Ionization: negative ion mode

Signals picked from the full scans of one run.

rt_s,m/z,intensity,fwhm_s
331,101.938,6.1e0,4
331,187.104,3.1e1,3
331,145.936,1.4e1,9
331,183.011,1.3e1,3
332,117.933,1.5e1,8
332,725.127,7.1e0,5
332,117.927,1.2e1,7
332,536.318,9.6e0,4
332,144.928,8.1e0,3
333,162.982,1.7e1,4
333,100.936,1.7e1,7
333,537.321,9.1e0,4
333,419.140,2.6e1,3
333,825.335,1.1e1,4
334,543.180,3.0e1,4
335,577.327,7.1e0,4
335,162.987,1.5e1,4
335,856.164,6.1e0,4
336,134.991,1.9e1,7
337,146.945,1.5e1,5
337,103.922,1.4e1,13
337,821.320,1.1e1,3
337,555.103,7.1e0,3
338,145.934,1.6e1,5
338,100.935,1.4e1,4
338,262.865,8.1e0,3
339,519.308,1.3e1,7
340,578.157,8.1e0,5
340,217.866,6.4e0,4
341,190.931,8.1e0,3
341,181.126,7.1e0,4
342,183.017,1.4e1,13
343,678.151,1.6e1,6
343,145.931,1.0e1,3
343,545.165,9.8e0,5
343,587.159,5.6e1,5
344,587.167,7.1e1,5
344,601.272,6.5e1,6
344,554.112,1.9e1,4
344,173.879,1.1e1,5
344,179.106,7.1e0,10
345,775.312,6.5e1,4
345,508.110,2.9e1,4
345,492.105,2.1e1,4
345,577.159,2.2e1,3
345,664.286,2.1e1,5
346,734.094,3.6e1,5
346,1237.277,3.4e1,3
346,162.990,1.6e1,12
346,706.088,9.1e0,5
346,716.029,7.1e0,5
346,693.091,5.6e1,6
346,808.037,2.9e1,6
346,590.173,2.8e1,5
346,780.326,1.5e1,5
346,740.065,8.3e0,5
346,620.255,7.9e0,4
347,854.049,1.5e1,4
347,173.874,1.3e1,3
347,1183.347,1.1e1,4
347,561.334,7.1e0,3
347,621.340,6.8e0,4
347,707.134,3.1e1,4
348,763.297,1.8e1,6
348,821.307,8.4e0,2
349,206.977,1.8e1,8
351,855.362,9.1e0,4
351,731.084,8.1e0,3
351,162.901,6.2e0,4
351,103.922,1.8e1,22
351,218.873,8.0e0,4
352,730.049,1.2e1,6
353,183.014,1.6e1,3
353,547.099,8.1e0,5
353,173.877,1.4e1,4
354,521.333,2.9e1,4
354,112.985,9.1e0,6
355,190.926,7.1e0,4
356,145.935,1.5e1,3
356,100.935,1.7e1,11
357,519.324,5.2e1,8
357,206.975,1.9e1,5
357,430.128,6.7e1,4
357,137.011,4.7e1,116
358,835.333,2.3e1,4
358,543.159,1.4e1,4
359,183.018,1.8e1,3
359,114.936,9.1e0,7
360,757.221,1.8e1,5
360,575.148,1.7e1,3
360,851.320,1.5e1,3
360,223.063,1.3e1,4
360,117.931,1.3e1,8
360,174.882,1.1e1,6
360,145.930,1.6e1,3
361,592.038,1.6e1,5
361,134.990,1.1e1,6
361,591.022,5.2e1,6
361,371.118,4.7e1,4
361,563.017,1.3e1,4
362,521.342,3.3e1,3
362,586.045,2.9e1,5
362,587.047,2.7e1,4
362,765.384,2.2e1,6
362,541.041,1.2e1,4
362,144.924,8.5e0,7
363,487.132,4.4e1,5
363,100.932,1.6e1,7
363,115.005,1.0e1,3
364,805.334,3.3e1,4
364,354.108,3.2e1,5
365,592.177,5.3e1,7
365,118.997,9.8e0,8
365,152.910,6.1e0,5
365,678.147,1.5e1,2
365,741.108,1.0e1,5
366,777.304,1.0e1,5
367,574.246,7.1e0,4
367,821.311,1.1e1,4
368,178.980,1.0e1,6
368,102.951,3.4e1,25
368,939.317,8.4e0,4
368,577.301,6.9e0,4
369,605.318,6.6e0,4
369,117.929,1.5e1,7
370,520.328,1.4e1,7
370,615.219,7.7e0,4
370,677.139,2.0e1,10
370,262.864,1.1e1,4
370,133.016,8.1e0,5
370,174.883,7.1e0,3
371,144.923,1.2e1,6
371,688.122,7.1e0,5
371,522.334,8.2e0,8
372,551.177,3.2e1,5
372,736.095,5.0e1,3
372,165.910,6.1e0,5
373,691.102,2.8e1,7
373,521.336,2.6e1,11
373,552.192,1.5e1,4
373,717.098,1.1e1,4
374,736.106,3.4e1,6
374,183.017,1.9e1,4
374,118.937,8.1e0,4
374,501.311,6.1e0,3
374,115.924,2.7e1,17
374,165.910,6.1e0,5
375,217.865,7.4e0,4
375,103.921,1.6e1,8
375,594.181,9.1e0,4
376,190.929,1.2e1,8
376,730.088,8.1e0,3
376,162.899,6.1e0,3
376,691.085,1.8e1,5
376,218.874,1.0e1,4
377,520.319,2.5e1,6
377,206.976,2.4e1,10
378,673.154,1.1e1,7
378,765.363,7.1e0,3
379,178.979,1.5e1,4
379,114.936,1.0e1,4
380,103.923,1.4e1,3
381,118.995,1.0e1,9
381,217.868,9.1e0,7
382,492.090,9.1e0,4
382,1083.394,8.2e0,4
382,438.029,3.3e1,6
382,595.110,2.2e1,4
382,100.935,2.1e1,10
382,349.048,1.6e1,5
382,849.286,7.1e0,4
383,640.111,7.3e1,5
383,641.115,5.0e1,5
383,115.923,3.0e1,11
383,223.103,2.1e1,3
383,179.111,4.6e1,7
383,133.013,1.5e1,4
383,144.925,1.3e1,10
383,691.263,1.2e1,3
385,561.328,1.6e1,8
385,605.361,2.8e1,5
385,146.945,2.0e1,9
385,103.924,1.8e1,6
385,134.896,7.3e0,5
386,178.980,1.6e1,5
386,101.944,1.4e1,3
386,596.088,1.2e1,3
386,262.858,9.1e0,3
386,519.310,2.7e1,5
387,605.348,2.9e1,7
387,100.932,2.0e1,5
387,118.998,9.1e0,3
388,807.354,8.1e0,3
389,145.932,1.8e1,5
389,117.933,1.7e1,4
390,101.936,1.4e1,4
391,610.094,2.0e1,4
391,178.983,1.2e1,8
391,100.935,1.8e1,4
392,183.013,1.4e1,5
